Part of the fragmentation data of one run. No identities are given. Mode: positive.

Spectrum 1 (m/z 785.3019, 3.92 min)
m/z:293.1610, intensity:34 | m/z:295.1455, intensity:29 | m/z:297.1603, intensity:57 | m/z:319.1414, intensity:37 | m/z:457.1223, intensity:125 | m/z:483.1007, intensity:30 | m/z:721.2473, intensity:116 | m/z:753.2740, intensity:508 | m/z:754.2754, intensity:31 | m/z:785.3007, intensity:999

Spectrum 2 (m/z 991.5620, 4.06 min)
m/z:681.3465, intensity:297 | m/z:740.3600, intensity:222 | m/z:753.3641, intensity:241 | m/z:824.4478, intensity:213 | m/z:863.4743, intensity:265 | m/z:864.4816, intensity:288 | m/z:905.4868, intensity:279 | m/z:945.5123, intensity:404 | m/z:973.5477, intensity:642 | m/z:991.5592, intensity:999

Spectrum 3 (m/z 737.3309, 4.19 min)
m/z:459.2150, intensity:43 | m/z:545.2535, intensity:999 | m/z:546.2563, intensity:77 | m/z:573.2491, intensity:268 | m/z:605.2733, intensity:249

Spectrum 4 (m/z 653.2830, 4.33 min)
m/z:465.2282, intensity:216 | m/z:479.2081, intensity:93 | m/z:479.2401, intensity:76 | m/z:480.2528, intensity:160 | m/z:494.2307, intensity:66 | m/z:503.2436, intensity:244 | m/z:517.2236, intensity:123 | m/z:535.2695, intensity:209 | m/z:579.2229, intensity:297 | m/z:579.2595, intensity:999

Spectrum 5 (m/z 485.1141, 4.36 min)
m/z:57.0698, intensity:469 | m/z:60.0429, intensity:674 | m/z:116.1544, intensity:263 | m/z:208.0342, intensity:279 | m/z:208.0692, intensity:143 | m/z:210.0290, intensity:461 | m/z:250.9863, intensity:311 | m/z:268.0152, intensity:281 | m/z:282.0499, intensity:999 | m/z:285.0529, intensity:733

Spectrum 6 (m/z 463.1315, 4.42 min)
m/z:73.0467, intensity:155 | m/z:149.0449, intensity:175 | m/z:207.0323, intensity:294 | m/z:223.0640, intensity:657 | m/z:224.0645, intensity:37 | m/z:266.9994, intensity:118 | m/z:281.0513, intensity:999 | m/z:297.0817, intensity:50 | m/z:341.0185, intensity:50 | m/z:355.0700, intensity:224

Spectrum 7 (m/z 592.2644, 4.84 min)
m/z:447.2189, intensity:57 | m/z:459.2177, intensity:71 | m/z:460.2253, intensity:168 | m/z:461.2336, intensity:140 | m/z:474.2387, intensity:64 | m/z:488.2527, intensity:176 | m/z:505.2226, intensity:166 | m/z:532.2415, intensity:313 | m/z:533.2544, intensity:999 | m/z:592.2631, intensity:642

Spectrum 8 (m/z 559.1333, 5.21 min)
m/z:84.0506, intensity:108 | m/z:210.0282, intensity:143 | m/z:225.1427, intensity:95 | m/z:231.0989, intensity:133 | m/z:249.1086, intensity:132 | m/z:268.9973, intensity:192 | m/z:269.9937, intensity:246 | m/z:283.0459, intensity:97 | m/z:288.0801, intensity:95 | m/z:559.1323, intensity:999

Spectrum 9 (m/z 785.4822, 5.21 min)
m/z:145.0971, intensity:7 | m/z:507.2603, intensity:7 | m/z:519.2912, intensity:9 | m/z:521.2982, intensity:7 | m/z:573.8210, intensity:9 | m/z:581.1015, intensity:9 | m/z:732.1389, intensity:10 | m/z:752.2751, intensity:10 | m/z:758.4810, intensity:7 | m/z:785.4804, intensity:999

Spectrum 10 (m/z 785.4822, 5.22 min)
m/z:107.0837, intensity:24 | m/z:247.2025, intensity:26 | m/z:335.2194, intensity:32 | m/z:373.1095, intensity:26 | m/z:491.2589, intensity:42 | m/z:507.2564, intensity:83 | m/z:519.2917, intensity:151 | m/z:586.2104, intensity:30 | m/z:621.2750, intensity:23 | m/z:785.4808, intensity:999

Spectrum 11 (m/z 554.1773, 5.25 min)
m/z:73.0465, intensity:83 | m/z:207.0321, intensity:43 | m/z:223.0636, intensity:399 | m/z:266.9988, intensity:121 | m/z:281.0511, intensity:197 | m/z:297.0821, intensity:56 | m/z:355.0700, intensity:999 | m/z:356.0706, intensity:58 | m/z:371.1013, intensity:343

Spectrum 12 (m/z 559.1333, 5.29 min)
m/z:209.0261, intensity:90 | m/z:225.0574, intensity:162 | m/z:251.9792, intensity:62 | m/z:252.0066, intensity:9 | m/z:267.0125, intensity:41 | m/z:559.1285, intensity:999

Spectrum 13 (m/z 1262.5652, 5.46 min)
m/z:623.2862, intensity:358 | m/z:624.2902, intensity:360 | m/z:639.2800, intensity:908 | m/z:640.2856, intensity:999 | m/z:640.4180, intensity:39

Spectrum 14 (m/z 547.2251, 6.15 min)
m/z:223.0635, intensity:999 | m/z:233.1392, intensity:364 | m/z:281.0500, intensity:73 | m/z:297.0820, intensity:193 | m/z:307.1585, intensity:768 | m/z:355.0713, intensity:326 | m/z:365.1445, intensity:143 | m/z:371.1017, intensity:656 | m/z:381.1777, intensity:519 | m/z:455.1914, intensity:109

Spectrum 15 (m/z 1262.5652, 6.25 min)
m/z:535.2715, intensity:53 | m/z:536.2765, intensity:42 | m/z:606.2817, intensity:42 | m/z:621.2712, intensity:298 | m/z:622.2770, intensity:116 | m/z:623.2859, intensity:68 | m/z:1174.5605, intensity:50 | m/z:1175.5543, intensity:93 | m/z:1230.5369, intensity:337 | m/z:1262.5651, intensity:999

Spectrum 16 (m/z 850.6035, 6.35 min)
m/z:60.0435, intensity:768 | m/z:60.0662, intensity:45 | m/z:60.0831, intensity:35 | m/z:101.0692, intensity:55 | m/z:102.0910, intensity:999 | m/z:503.0685, intensity:77 | m/z:581.1059, intensity:52 | m/z:850.6083, intensity:199

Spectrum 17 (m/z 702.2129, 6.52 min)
m/z:73.0464, intensity:308 | m/z:147.0627, intensity:310 | m/z:149.0441, intensity:259 | m/z:221.0830, intensity:154 | m/z:266.9984, intensity:999 | m/z:280.2584, intensity:88 | m/z:281.0519, intensity:551 | m/z:339.0358, intensity:205 | m/z:341.0179, intensity:590 | m/z:355.0683, intensity:890

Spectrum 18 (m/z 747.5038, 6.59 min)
m/z:60.0439, intensity:76 | m/z:60.0602, intensity:16 | m/z:469.2774, intensity:66 | m/z:495.2946, intensity:74 | m/z:495.3414, intensity:9 | m/z:579.0973, intensity:9 | m/z:697.5079, intensity:116 | m/z:701.4692, intensity:12 | m/z:743.4288, intensity:33 | m/z:747.5033, intensity:999

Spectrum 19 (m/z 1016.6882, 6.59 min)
m/z:60.0440, intensity:347 | m/z:88.0768, intensity:160 | m/z:101.0679, intensity:159 | m/z:102.0914, intensity:999 | m/z:201.1807, intensity:36 | m/z:343.8460, intensity:49 | m/z:666.5239, intensity:53 | m/z:964.2458, intensity:43 | m/z:1010.0547, intensity:35 | m/z:1016.6884, intensity:747

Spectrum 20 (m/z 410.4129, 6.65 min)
m/z:186.2209, intensity:999 | m/z:187.2238, intensity:888 | m/z:188.8601, intensity:90

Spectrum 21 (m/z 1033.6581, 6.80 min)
m/z:208.7672, intensity:30 | m/z:455.2736, intensity:45 | m/z:601.4336, intensity:39 | m/z:723.4453, intensity:37 | m/z:906.5768, intensity:82 | m/z:908.5526, intensity:74 | m/z:988.6200, intensity:35 | m/z:1015.6472, intensity:86 | m/z:1016.6639, intensity:21 | m/z:1033.6576, intensity:999

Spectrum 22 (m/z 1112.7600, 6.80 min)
m/z:60.0432, intensity:247 | m/z:102.0914, intensity:169 | m/z:102.9870, intensity:42 | m/z:308.7562, intensity:34 | m/z:333.2155, intensity:105 | m/z:659.1206, intensity:41 | m/z:723.7357, intensity:36 | m/z:808.1912, intensity:54 | m/z:1107.5388, intensity:63 | m/z:1112.7588, intensity:999

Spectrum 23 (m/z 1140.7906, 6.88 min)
m/z:60.0437, intensity:716 | m/z:101.0694, intensity:270 | m/z:102.0911, intensity:999 | m/z:103.0947, intensity:239 | m/z:525.3545, intensity:39 | m/z:575.3359, intensity:86 | m/z:777.8152, intensity:61 | m/z:981.7459, intensity:41 | m/z:1010.0507, intensity:66

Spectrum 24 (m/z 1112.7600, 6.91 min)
m/z:60.0442, intensity:407 | m/z:101.0787, intensity:23 | m/z:102.0912, intensity:421 | m/z:102.1399, intensity:18 | m/z:562.2067, intensity:14 | m/z:859.3238, intensity:76 | m/z:1003.7606, intensity:23 | m/z:1095.7584, intensity:53 | m/z:1112.7573, intensity:999

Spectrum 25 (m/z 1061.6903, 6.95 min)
m/z:60.0457, intensity:126 | m/z:102.0912, intensity:111 | m/z:169.1071, intensity:12 | m/z:339.1779, intensity:49 | m/z:382.7953, intensity:28 | m/z:842.4822, intensity:23 | m/z:927.5426, intensity:16 | m/z:1056.7583, intensity:20 | m/z:1057.7847, intensity:18 | m/z:1061.6875, intensity:999

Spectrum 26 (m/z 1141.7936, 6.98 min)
m/z:60.0440, intensity:141 | m/z:61.0474, intensity:203 | m/z:72.0874, intensity:62 | m/z:102.0893, intensity:353 | m/z:462.1247, intensity:41 | m/z:502.7166, intensity:30 | m/z:584.9493, intensity:25 | m/z:665.8994, intensity:53 | m/z:743.8530, intensity:44 | m/z:1141.7953, intensity:999

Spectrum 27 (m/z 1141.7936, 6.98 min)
m/z:60.0442, intensity:545 | m/z:61.0461, intensity:49 | m/z:101.0693, intensity:105 | m/z:102.0913, intensity:999 | m/z:103.0947, intensity:93 | m/z:104.0981, intensity:72 | m/z:312.0197, intensity:52 | m/z:573.4080, intensity:36 | m/z:942.0810, intensity:37 | m/z:1141.7988, intensity:76

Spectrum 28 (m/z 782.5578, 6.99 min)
m/z:60.0443, intensity:999 | m/z:60.0740, intensity:43 | m/z:61.0472, intensity:84 | m/z:101.0687, intensity:149 | m/z:102.0913, intensity:970 | m/z:119.0861, intensity:34

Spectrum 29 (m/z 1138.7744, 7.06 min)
m/z:60.0443, intensity:288 | m/z:101.0685, intensity:87 | m/z:102.0910, intensity:179 | m/z:623.2766, intensity:102 | m/z:705.4387, intensity:85 | m/z:783.8669, intensity:89 | m/z:903.4128, intensity:112 | m/z:1039.5565, intensity:51 | m/z:1098.2363, intensity:141 | m/z:1138.7717, intensity:999

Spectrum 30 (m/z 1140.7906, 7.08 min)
m/z:60.0440, intensity:190 | m/z:101.0678, intensity:84 | m/z:102.0907, intensity:687 | m/z:1140.7917, intensity:999

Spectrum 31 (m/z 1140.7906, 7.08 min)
m/z:59.0589, intensity:96 | m/z:60.0444, intensity:675 | m/z:60.0736, intensity:33 | m/z:101.0689, intensity:345 | m/z:102.0908, intensity:999 | m/z:102.1305, intensity:32 | m/z:1140.7762, intensity:164

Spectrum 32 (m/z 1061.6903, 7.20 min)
m/z:713.4201, intensity:373 | m/z:824.4967, intensity:333 | m/z:935.5879, intensity:236 | m/z:945.5922, intensity:271 | m/z:974.6487, intensity:282 | m/z:975.6099, intensity:820 | m/z:991.6453, intensity:392 | m/z:1015.6546, intensity:466 | m/z:1043.6788, intensity:272 | m/z:1061.6874, intensity:999

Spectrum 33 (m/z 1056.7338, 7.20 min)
m/z:60.0437, intensity:513 | m/z:102.0880, intensity:407 | m/z:231.1767, intensity:521 | m/z:275.1984, intensity:497 | m/z:335.2614, intensity:509 | m/z:419.2431, intensity:374 | m/z:423.2759, intensity:352 | m/z:437.2541, intensity:321 | m/z:599.4303, intensity:307 | m/z:1056.7303, intensity:999

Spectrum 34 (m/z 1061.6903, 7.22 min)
m/z:88.0738, intensity:122 | m/z:907.5873, intensity:82 | m/z:907.6221, intensity:46 | m/z:934.6064, intensity:69 | m/z:973.6296, intensity:31 | m/z:975.6136, intensity:33 | m/z:1014.6302, intensity:48 | m/z:1015.6432, intensity:170 | m/z:1044.6805, intensity:91 | m/z:1061.6893, intensity:999

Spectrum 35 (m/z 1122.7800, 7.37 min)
m/z:59.0602, intensity:26 | m/z:101.0705, intensity:34 | m/z:102.0709, intensity:109 | m/z:102.0909, intensity:814 | m/z:102.1404, intensity:33 | m/z:544.2921, intensity:177 | m/z:603.3111, intensity:45 | m/z:961.6360, intensity:52 | m/z:1021.6991, intensity:37 | m/z:1122.7836, intensity:999

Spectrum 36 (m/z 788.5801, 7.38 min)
m/z:60.0447, intensity:747 | m/z:60.0856, intensity:43 | m/z:102.0914, intensity:999 | m/z:103.0881, intensity:114 | m/z:788.5778, intensity:241

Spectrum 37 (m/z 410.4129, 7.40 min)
m/z:42.0416, intensity:361 | m/z:131.1614, intensity:43 | m/z:186.2216, intensity:999 | m/z:187.2269, intensity:169 | m/z:187.2394, intensity:65

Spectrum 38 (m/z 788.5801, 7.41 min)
m/z:60.0442, intensity:449 | m/z:102.0906, intensity:999 | m/z:103.1273, intensity:36 | m/z:575.5074, intensity:83 | m/z:788.5875, intensity:354

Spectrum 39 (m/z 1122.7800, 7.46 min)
m/z:60.0437, intensity:421 | m/z:102.0898, intensity:477 | m/z:102.1293, intensity:37 | m/z:104.8799, intensity:47 | m/z:581.4023, intensity:35 | m/z:732.8954, intensity:81 | m/z:1104.0833, intensity:67 | m/z:1104.7222, intensity:28 | m/z:1122.7739, intensity:999

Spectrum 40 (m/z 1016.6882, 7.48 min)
m/z:60.0440, intensity:883 | m/z:60.0844, intensity:77 | m/z:61.0476, intensity:999 | m/z:61.0632, intensity:151 | m/z:186.2213, intensity:63 | m/z:309.2424, intensity:692 | m/z:309.2805, intensity:42 | m/z:722.9371, intensity:124

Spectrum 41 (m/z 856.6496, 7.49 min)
m/z:60.0439, intensity:999 | m/z:60.0726, intensity:65 | m/z:60.0821, intensity:30 | m/z:102.0909, intensity:410 | m/z:207.0326, intensity:50 | m/z:337.2744, intensity:74

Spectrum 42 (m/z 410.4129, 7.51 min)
m/z:57.0690, intensity:999 | m/z:130.1610, intensity:209 | m/z:131.1563, intensity:284 | m/z:186.2211, intensity:963 | m/z:187.2228, intensity:358

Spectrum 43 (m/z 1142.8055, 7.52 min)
m/z:60.0439, intensity:999 | m/z:60.0743, intensity:55 | m/z:61.0473, intensity:121 | m/z:101.0720, intensity:41 | m/z:102.0914, intensity:613 | m/z:506.3862, intensity:34 | m/z:550.8841, intensity:126 | m/z:991.9270, intensity:31 | m/z:1011.1867, intensity:108 | m/z:1011.2208, intensity:39

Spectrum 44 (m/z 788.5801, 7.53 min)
m/z:60.0443, intensity:608 | m/z:101.0692, intensity:127 | m/z:102.0914, intensity:999 | m/z:103.0925, intensity:40 | m/z:788.5789, intensity:123

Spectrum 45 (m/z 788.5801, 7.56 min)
m/z:60.0442, intensity:631 | m/z:81.0686, intensity:44 | m/z:101.0721, intensity:66 | m/z:102.0911, intensity:999 | m/z:575.4946, intensity:52 | m/z:788.5786, intensity:209

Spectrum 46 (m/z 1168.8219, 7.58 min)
m/z:60.0443, intensity:366 | m/z:102.0915, intensity:932 | m/z:479.4984, intensity:64 | m/z:509.2583, intensity:35 | m/z:834.5818, intensity:32 | m/z:925.6313, intensity:28 | m/z:1168.8217, intensity:999

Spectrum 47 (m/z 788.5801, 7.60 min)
m/z:60.0442, intensity:367 | m/z:101.0727, intensity:66 | m/z:102.0914, intensity:999 | m/z:103.0962, intensity:30 | m/z:405.2966, intensity:31 | m/z:788.5817, intensity:111

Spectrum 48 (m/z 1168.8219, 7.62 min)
m/z:60.0439, intensity:275 | m/z:102.0913, intensity:694 | m/z:279.7836, intensity:26 | m/z:1003.2369, intensity:33 | m/z:1161.8951, intensity:35 | m/z:1164.8083, intensity:53 | m/z:1168.8206, intensity:999

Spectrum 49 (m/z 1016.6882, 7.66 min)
m/z:101.0706, intensity:33 | m/z:102.0898, intensity:999 | m/z:102.1297, intensity:44 | m/z:151.1460, intensity:136 | m/z:335.2554, intensity:218 | m/z:557.3842, intensity:129 | m/z:583.4446, intensity:108 | m/z:869.4943, intensity:90 | m/z:927.6160, intensity:30

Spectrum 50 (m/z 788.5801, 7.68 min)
m/z:43.0166, intensity:37 | m/z:60.0441, intensity:224 | m/z:102.0910, intensity:999 | m/z:102.1297, intensity:38 | m/z:788.5814, intensity:170

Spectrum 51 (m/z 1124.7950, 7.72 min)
m/z:60.0429, intensity:101 | m/z:60.0564, intensity:19 | m/z:101.0714, intensity:200 | m/z:101.1088, intensity:8 | m/z:101.1232, intensity:14 | m/z:102.0914, intensity:130 | m/z:386.8709, intensity:22 | m/z:637.4578, intensity:41 | m/z:1124.7938, intensity:999

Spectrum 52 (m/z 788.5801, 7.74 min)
m/z:60.0442, intensity:344 | m/z:101.0710, intensity:39 | m/z:102.0912, intensity:999 | m/z:788.5739, intensity:180

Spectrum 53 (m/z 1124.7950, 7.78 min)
m/z:60.0437, intensity:175 | m/z:101.0679, intensity:90 | m/z:102.0912, intensity:999 | m/z:875.8672, intensity:164 | m/z:1005.6985, intensity:139 | m/z:1124.7819, intensity:82

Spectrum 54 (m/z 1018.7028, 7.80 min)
m/z:60.0447, intensity:898 | m/z:60.0866, intensity:30 | m/z:102.0910, intensity:999 | m/z:102.1393, intensity:33 | m/z:329.9672, intensity:69 | m/z:540.3361, intensity:144 | m/z:1012.4618, intensity:32 | m/z:1018.7032, intensity:853

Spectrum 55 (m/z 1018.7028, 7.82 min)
m/z:60.0441, intensity:240 | m/z:102.0901, intensity:921 | m/z:527.6660, intensity:29 | m/z:659.2994, intensity:144 | m/z:1012.2639, intensity:50 | m/z:1018.7037, intensity:999

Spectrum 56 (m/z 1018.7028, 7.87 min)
m/z:60.0435, intensity:218 | m/z:101.0680, intensity:103 | m/z:102.0908, intensity:999 | m/z:151.0756, intensity:67

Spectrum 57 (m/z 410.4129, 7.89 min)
m/z:41.0363, intensity:50 | m/z:58.0730, intensity:368 | m/z:74.0957, intensity:353 | m/z:131.1624, intensity:238 | m/z:186.2237, intensity:624 | m/z:187.2273, intensity:999 | m/z:188.2319, intensity:55 | m/z:300.1103, intensity:42 | m/z:340.1248, intensity:97

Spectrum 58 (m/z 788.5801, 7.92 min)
m/z:60.0441, intensity:450 | m/z:88.0736, intensity:52 | m/z:102.0911, intensity:999 | m/z:104.0928, intensity:39 | m/z:753.2543, intensity:42 | m/z:788.5765, intensity:221

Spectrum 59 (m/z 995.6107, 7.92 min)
m/z:186.2215, intensity:101 | m/z:187.2251, intensity:78 | m/z:635.2484, intensity:90 | m/z:730.9308, intensity:10 | m/z:957.3947, intensity:10 | m/z:977.5702, intensity:19 | m/z:989.2946, intensity:9 | m/z:990.1538, intensity:11 | m/z:992.8472, intensity:28 | m/z:995.6060, intensity:999

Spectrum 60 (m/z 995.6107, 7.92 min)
m/z:186.2208, intensity:36 | m/z:290.9562, intensity:33 | m/z:396.1900, intensity:23 | m/z:521.1887, intensity:64 | m/z:635.2463, intensity:108 | m/z:667.2705, intensity:85 | m/z:806.2659, intensity:20 | m/z:963.5450, intensity:57 | m/z:989.2186, intensity:34 | m/z:995.6107, intensity:999

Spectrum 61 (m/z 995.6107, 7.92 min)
m/z:186.2222, intensity:247 | m/z:283.1402, intensity:105 | m/z:404.1588, intensity:112 | m/z:625.6403, intensity:99 | m/z:635.2518, intensity:999 | m/z:636.2548, intensity:291 | m/z:667.2711, intensity:349 | m/z:699.2938, intensity:181 | m/z:963.3452, intensity:145 | m/z:995.6029, intensity:306

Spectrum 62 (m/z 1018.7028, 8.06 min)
m/z:102.0912, intensity:698 | m/z:329.2772, intensity:107 | m/z:494.7652, intensity:31 | m/z:592.1240, intensity:38 | m/z:685.0549, intensity:29 | m/z:914.2559, intensity:58 | m/z:1018.6993, intensity:999

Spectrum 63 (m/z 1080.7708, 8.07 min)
m/z:43.0181, intensity:48 | m/z:60.0442, intensity:393 | m/z:101.0741, intensity:105 | m/z:102.0914, intensity:999 | m/z:179.1046, intensity:47 | m/z:202.9225, intensity:52 | m/z:599.4319, intensity:72 | m/z:719.4379, intensity:57 | m/z:870.6533, intensity:84 | m/z:1048.9242, intensity:91

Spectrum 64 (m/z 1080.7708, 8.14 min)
m/z:60.0440, intensity:661 | m/z:101.0715, intensity:30 | m/z:102.0909, intensity:999 | m/z:334.2463, intensity:40 | m/z:1080.7732, intensity:676

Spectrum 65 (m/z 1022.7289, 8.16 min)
m/z:44.0485, intensity:874 | m/z:232.1618, intensity:119 | m/z:307.7480, intensity:110 | m/z:335.2549, intensity:326 | m/z:347.2568, intensity:248 | m/z:395.2422, intensity:118 | m/z:423.3335, intensity:88 | m/z:449.3221, intensity:118 | m/z:585.4492, intensity:346 | m/z:1022.7308, intensity:999

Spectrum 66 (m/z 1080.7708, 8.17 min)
m/z:60.0444, intensity:745 | m/z:60.0738, intensity:34 | m/z:101.0719, intensity:133 | m/z:102.0913, intensity:999 | m/z:102.1296, intensity:38 | m/z:1080.7698, intensity:683

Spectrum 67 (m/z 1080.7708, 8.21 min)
m/z:60.0442, intensity:357 | m/z:101.0707, intensity:44 | m/z:102.0912, intensity:999 | m/z:1080.7701, intensity:518

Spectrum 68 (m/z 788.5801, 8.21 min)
m/z:60.0446, intensity:285 | m/z:101.9899, intensity:66 | m/z:102.0907, intensity:999 | m/z:788.5801, intensity:144

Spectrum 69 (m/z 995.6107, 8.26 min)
m/z:186.2217, intensity:165 | m/z:520.3685, intensity:104 | m/z:585.4507, intensity:103 | m/z:623.2772, intensity:109 | m/z:635.2479, intensity:188 | m/z:636.2523, intensity:85 | m/z:667.2671, intensity:81 | m/z:699.3023, intensity:275 | m/z:700.2999, intensity:160 | m/z:995.6089, intensity:999

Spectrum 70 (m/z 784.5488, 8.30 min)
m/z:60.0458, intensity:148 | m/z:102.0919, intensity:999 | m/z:102.1314, intensity:41 | m/z:784.5483, intensity:163

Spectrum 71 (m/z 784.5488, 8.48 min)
m/z:60.0440, intensity:807 | m/z:61.0479, intensity:66 | m/z:102.0906, intensity:999 | m/z:527.5440, intensity:111

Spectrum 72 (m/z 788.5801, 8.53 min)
m/z:60.0443, intensity:301 | m/z:62.0494, intensity:46 | m/z:101.0689, intensity:46 | m/z:102.0912, intensity:999 | m/z:102.1318, intensity:59 | m/z:103.0931, intensity:39 | m/z:788.5804, intensity:229

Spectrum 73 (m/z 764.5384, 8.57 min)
m/z:60.0442, intensity:300 | m/z:101.0708, intensity:39 | m/z:102.0912, intensity:999 | m/z:764.5393, intensity:372

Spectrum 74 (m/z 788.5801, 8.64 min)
m/z:60.0443, intensity:465 | m/z:101.0707, intensity:46 | m/z:101.8783, intensity:31 | m/z:102.0914, intensity:999 | m/z:225.0141, intensity:33 | m/z:788.5807, intensity:101

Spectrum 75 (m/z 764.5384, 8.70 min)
m/z:60.0440, intensity:356 | m/z:102.0913, intensity:999 | m/z:102.1421, intensity:34 | m/z:764.5376, intensity:395

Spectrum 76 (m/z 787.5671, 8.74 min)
m/z:60.0439, intensity:338 | m/z:101.0720, intensity:416 | m/z:101.1270, intensity:67 | m/z:102.0915, intensity:999 | m/z:102.1404, intensity:37 | m/z:575.4957, intensity:59 | m/z:680.4507, intensity:35 | m/z:787.5601, intensity:175

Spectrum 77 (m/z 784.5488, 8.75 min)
m/z:60.0437, intensity:999 | m/z:60.0741, intensity:55 | m/z:101.0694, intensity:162 | m/z:102.0910, intensity:378

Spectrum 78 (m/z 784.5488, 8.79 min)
m/z:60.0442, intensity:999 | m/z:60.0748, intensity:52 | m/z:101.0692, intensity:157 | m/z:102.0908, intensity:179 | m/z:693.9946, intensity:70

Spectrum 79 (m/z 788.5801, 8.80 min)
m/z:60.0441, intensity:539 | m/z:102.0674, intensity:31 | m/z:102.0914, intensity:999 | m/z:102.1295, intensity:41 | m/z:103.0930, intensity:76 | m/z:788.5776, intensity:260

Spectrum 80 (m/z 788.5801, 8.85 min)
m/z:60.0441, intensity:691 | m/z:102.0909, intensity:999 | m/z:575.5034, intensity:46 | m/z:788.5845, intensity:246

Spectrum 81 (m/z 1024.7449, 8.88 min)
m/z:205.1931, intensity:268 | m/z:231.1721, intensity:254 | m/z:233.1877, intensity:407 | m/z:261.2206, intensity:264 | m/z:325.2334, intensity:346 | m/z:335.2598, intensity:603 | m/z:423.2763, intensity:433 | m/z:585.4520, intensity:744 | m/z:729.4796, intensity:289 | m/z:1024.7449, intensity:999

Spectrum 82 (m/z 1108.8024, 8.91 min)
m/z:43.0170, intensity:35 | m/z:60.0438, intensity:258 | m/z:102.0912, intensity:999 | m/z:102.1414, intensity:33 | m/z:103.0933, intensity:30 | m/z:1108.8014, intensity:554

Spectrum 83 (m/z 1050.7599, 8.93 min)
m/z:44.0491, intensity:999 | m/z:81.0331, intensity:317 | m/z:88.0739, intensity:129 | m/z:133.8584, intensity:243 | m/z:135.1182, intensity:134 | m/z:175.1116, intensity:357 | m/z:215.1786, intensity:152 | m/z:261.2221, intensity:400 | m/z:291.2335, intensity:252 | m/z:335.2574, intensity:228

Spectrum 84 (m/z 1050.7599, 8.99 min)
m/z:44.0485, intensity:390 | m/z:303.2680, intensity:76 | m/z:307.2282, intensity:192 | m/z:405.2665, intensity:219 | m/z:463.3413, intensity:152 | m/z:463.3797, intensity:23 | m/z:512.6641, intensity:48 | m/z:585.4451, intensity:336 | m/z:1042.1536, intensity:30 | m/z:1050.7604, intensity:999

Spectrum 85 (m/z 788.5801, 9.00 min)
m/z:60.0446, intensity:617 | m/z:102.0913, intensity:999 | m/z:788.5812, intensity:574

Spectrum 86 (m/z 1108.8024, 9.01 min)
m/z:60.0441, intensity:460 | m/z:101.0700, intensity:47 | m/z:102.0911, intensity:999 | m/z:1108.8031, intensity:695

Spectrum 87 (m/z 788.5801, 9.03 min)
m/z:60.0439, intensity:597 | m/z:102.0911, intensity:999 | m/z:102.1292, intensity:36 | m/z:103.0957, intensity:109

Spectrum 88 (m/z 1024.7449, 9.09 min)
m/z:85.0665, intensity:291 | m/z:121.1025, intensity:233 | m/z:147.1178, intensity:269 | m/z:307.2271, intensity:857 | m/z:335.2575, intensity:833 | m/z:359.2173, intensity:289 | m/z:405.2644, intensity:319 | m/z:423.2723, intensity:295 | m/z:585.4444, intensity:260 | m/z:1024.7434, intensity:999

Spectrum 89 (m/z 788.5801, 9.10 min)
m/z:60.0440, intensity:500 | m/z:61.0476, intensity:37 | m/z:102.0911, intensity:999 | m/z:102.1287, intensity:43 | m/z:788.5809, intensity:242

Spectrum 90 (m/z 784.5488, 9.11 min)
m/z:60.0441, intensity:999 | m/z:102.0386, intensity:69 | m/z:102.0914, intensity:204 | m/z:124.0845, intensity:132 | m/z:335.2607, intensity:108 | m/z:460.4394, intensity:52 | m/z:725.5333, intensity:138

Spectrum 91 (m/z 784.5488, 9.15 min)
m/z:60.0438, intensity:307 | m/z:102.0913, intensity:999 | m/z:784.5462, intensity:208

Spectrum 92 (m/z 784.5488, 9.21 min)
m/z:60.0438, intensity:354 | m/z:101.0720, intensity:39 | m/z:102.0911, intensity:999 | m/z:102.1206, intensity:117 | m/z:784.5518, intensity:337

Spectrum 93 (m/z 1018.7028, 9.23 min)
m/z:60.0437, intensity:382 | m/z:101.0691, intensity:110 | m/z:102.0915, intensity:999 | m/z:102.1417, intensity:35 | m/z:522.1863, intensity:48 | m/z:575.4943, intensity:53 | m/z:742.8312, intensity:30

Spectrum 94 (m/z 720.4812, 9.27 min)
m/z:60.0440, intensity:828 | m/z:101.0694, intensity:102 | m/z:102.0909, intensity:999

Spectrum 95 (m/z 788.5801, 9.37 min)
m/z:60.0439, intensity:441 | m/z:102.0912, intensity:999 | m/z:102.1402, intensity:33 | m/z:788.5802, intensity:235

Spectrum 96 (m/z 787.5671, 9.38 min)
m/z:60.0437, intensity:999 | m/z:60.0744, intensity:40 | m/z:61.0471, intensity:116 | m/z:101.0688, intensity:54 | m/z:102.0910, intensity:787 | m/z:102.1301, intensity:59 | m/z:103.0875, intensity:42

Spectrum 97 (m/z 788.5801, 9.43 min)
m/z:60.0439, intensity:368 | m/z:102.0914, intensity:999 | m/z:102.1292, intensity:40 | m/z:788.5794, intensity:189

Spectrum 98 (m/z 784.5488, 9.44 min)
m/z:60.0441, intensity:617 | m/z:102.0910, intensity:999 | m/z:207.1395, intensity:37 | m/z:784.5469, intensity:158

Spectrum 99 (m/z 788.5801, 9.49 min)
m/z:60.0441, intensity:458 | m/z:102.0911, intensity:999 | m/z:788.5806, intensity:192

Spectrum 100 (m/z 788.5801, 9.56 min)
m/z:60.0443, intensity:448 | m/z:101.0712, intensity:31 | m/z:102.0913, intensity:999 | m/z:102.1394, intensity:32 | m/z:788.5763, intensity:227

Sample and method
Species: Thapsia garganica
Preparation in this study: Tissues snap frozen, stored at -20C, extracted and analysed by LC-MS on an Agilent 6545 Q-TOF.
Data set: Thapsia Chemical Defense
